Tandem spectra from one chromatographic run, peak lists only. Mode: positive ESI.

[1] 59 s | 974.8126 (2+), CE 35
strong (>30%): 430.9135 362.9260 226.9515
medium (5-30%): 770.8491 702.8624 634.8754 566.8880 498.9008 158.9639
weak (<5%): 1042.7966 974.8102 906.8235 838.8360 294.9391

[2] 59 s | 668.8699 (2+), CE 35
strong (>30%): 226.9514 158.9639
medium (5-30%): 702.8618 634.8748 566.8876 498.9006 430.9133 362.9259 90.9765
weak (<5%): 294.9389 227.9551

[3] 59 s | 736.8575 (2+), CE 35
strong (>30%): 226.9514
medium (5-30%): 770.8488 702.8619 634.8748 566.8875 498.9004 430.9131 362.9258 158.9639
weak (<5%): 838.8356 294.9389

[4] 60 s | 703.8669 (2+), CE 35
strong (>30%): 226.9511 158.9635
medium (5-30%): 498.8998 431.9163 430.9127 363.9289 362.9255 227.9545 178.2903 159.9668
weak (<5%): 567.8901 566.8876 499.9033 294.9382

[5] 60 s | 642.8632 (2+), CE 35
strong (>30%): 242.9254 226.9516 158.9640
medium (5-30%): 702.8622 634.8752 566.8880 498.9008 446.8874 430.9135 378.8998 362.9261 174.9379 106.9504 90.9765

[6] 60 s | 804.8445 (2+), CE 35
strong (>30%): 430.9135 226.9515
medium (5-30%): 838.8369 770.8499 702.8627 634.8756 566.8882 498.9008 362.9260 158.9639
weak (<5%): 906.8240 294.9390

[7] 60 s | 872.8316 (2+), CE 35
strong (>30%): 430.9134 362.9260 226.9514
medium (5-30%): 974.8101 906.8234 838.8371 770.8495 702.8626 634.8754 566.8879 498.9008 158.9639
weak (<5%): 294.9390 178.2891

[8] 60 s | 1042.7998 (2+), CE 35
strong (>30%): 430.9134 362.9260 226.9514
medium (5-30%): 838.8369 770.8497 702.8625 634.8754 566.8881 498.9008 158.9639
weak (<5%): 1110.7853 1042.7981 974.8109 294.9389

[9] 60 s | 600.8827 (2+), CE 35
strong (>30%): 226.9515 158.9640
medium (5-30%): 566.8881 498.9007 430.9135 362.9260 90.9765
weak (<5%): 634.8754 294.9391

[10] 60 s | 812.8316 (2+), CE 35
strong (>30%): 430.9137 362.9261 242.9253 226.9515
medium (5-30%): 838.8373 770.8498 702.8627 634.8757 566.8882 498.9010 446.8875 378.9000 174.9379 158.9639

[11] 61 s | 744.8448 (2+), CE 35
strong (>30%): 430.9131 242.9249 226.9511
medium (5-30%): 702.8615 634.8745 566.8876 498.9001 446.8866 378.8994 362.9255 200.9517 178.2912 174.9376 158.9635

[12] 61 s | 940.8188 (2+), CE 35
strong (>30%): 430.9139 226.9515
medium (5-30%): 974.8151 906.8255 838.8378 770.8510 702.8635 634.8768 566.8890 498.9021 362.9264 242.9256 178.2854 158.9637

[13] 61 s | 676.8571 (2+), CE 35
strong (>30%): 242.9253 226.9515 158.9637
medium (5-30%): 566.8885 446.8880 430.9141 378.8999 362.9263 218.9196 200.9520 174.9377 149.6158 149.6054 90.9763

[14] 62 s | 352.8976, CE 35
strong (>30%): 177.0243 82.9447 80.9476
medium (5-30%): 218.9897 102.1215

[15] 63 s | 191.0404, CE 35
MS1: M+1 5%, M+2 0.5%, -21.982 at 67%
strong (>30%): 191.0398 62.9815
medium (5-30%): 173.0291 123.1420 68.9962

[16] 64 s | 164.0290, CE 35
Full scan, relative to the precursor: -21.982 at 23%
strong (>30%): 62.9815
medium (5-30%): 105.0429 60.0805 43.0178

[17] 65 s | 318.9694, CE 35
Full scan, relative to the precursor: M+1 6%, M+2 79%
strong (>30%): 203.0524 80.9476
medium (5-30%): 138.9062 82.9446

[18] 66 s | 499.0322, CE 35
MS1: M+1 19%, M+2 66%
strong (>30%): 203.0524 80.9476
medium (5-30%): 138.9063 82.9446

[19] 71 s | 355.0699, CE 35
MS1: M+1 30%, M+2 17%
strong (>30%): 91.0571 73.0465
medium (5-30%): 286.0095 285.0093 92.0604 92.0566 74.0499 74.0461
weak (<5%): 269.9777 82.9446 80.9476 75.0434 75.0259 61.0103

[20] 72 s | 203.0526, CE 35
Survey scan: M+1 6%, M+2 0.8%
strong (>30%): 203.0522 70.0648
medium (5-30%): 177.2024 125.9514 106.0064 97.1328 82.9447 77.0106 47.9487

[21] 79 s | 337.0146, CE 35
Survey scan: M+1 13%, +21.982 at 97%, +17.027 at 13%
strong (>30%): 215.0864 197.0760
medium (5-30%): 267.0452 249.0346 244.1795 241.0325 221.1284 167.0290 156.0139 150.0022 80.9476
weak (<5%): 156.0622 133.9190

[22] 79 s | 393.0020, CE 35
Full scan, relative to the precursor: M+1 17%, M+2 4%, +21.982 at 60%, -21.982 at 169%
strong (>30%): 358.9958 315.0065 289.0270 263.0479 245.0371 237.0681 219.0580 149.0229 80.9475
medium (5-30%): 333.0179 290.0287 271.0166 150.0261 82.9448

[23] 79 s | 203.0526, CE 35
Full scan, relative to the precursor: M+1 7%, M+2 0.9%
strong (>30%): 203.0520
medium (5-30%): 185.9452 130.9818 106.1319 103.0238 98.0963 84.0807 71.0603 70.0649 65.0812 55.0540 53.9391 46.0123 43.0177

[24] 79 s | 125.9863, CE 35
strong (>30%): 62.0886
medium (5-30%): 65.0866 61.0918 60.0744 58.0698 48.0744 44.0462 42.0416
weak (<5%): 49.0585

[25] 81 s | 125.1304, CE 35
strong (>30%): 61.0916
medium (5-30%): 62.0884
weak (<5%): 60.0854 60.0743

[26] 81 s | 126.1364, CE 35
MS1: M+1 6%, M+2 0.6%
strong (>30%): 80.1307 62.0979
medium (5-30%): 82.1374 81.1341 62.0884
weak (<5%): 64.1047 63.1012 61.0917

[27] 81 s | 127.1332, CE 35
strong (>30%): 63.0918 62.0950 62.0884
medium (5-30%): 101.9799 97.8932 67.9504 61.0917 50.9257 50.9042 48.0744

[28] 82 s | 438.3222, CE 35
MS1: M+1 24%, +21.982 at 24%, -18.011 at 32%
strong (>30%): 438.3217 331.2029 313.1926 126.1361
medium (5-30%): 287.2131 285.1973 270.1865 269.2027 222.1574 180.0948 178.0792 176.0662 170.0997 161.0443

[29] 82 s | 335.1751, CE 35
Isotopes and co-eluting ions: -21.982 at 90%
strong (>30%): 257.1621 241.8197 210.0880 200.1041 182.0934 153.0921 138.0315 135.0818 126.1361 118.0857 106.9300 84.9594 72.0806 56.9645

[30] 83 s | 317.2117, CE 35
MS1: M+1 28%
strong (>30%): 170.1002

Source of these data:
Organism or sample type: Homo sapiens
Mass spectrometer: Thermo Orbitrap Fusion Lumos Tribrid
Study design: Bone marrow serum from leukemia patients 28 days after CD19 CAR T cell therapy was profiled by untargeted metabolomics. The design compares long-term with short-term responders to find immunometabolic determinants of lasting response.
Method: reversed-phase positive
Clinical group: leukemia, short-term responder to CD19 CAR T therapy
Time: day 28 after CAR T infusion
Material: bone marrow serum
Treatment: CD19 CAR T cell therapy
Dataset: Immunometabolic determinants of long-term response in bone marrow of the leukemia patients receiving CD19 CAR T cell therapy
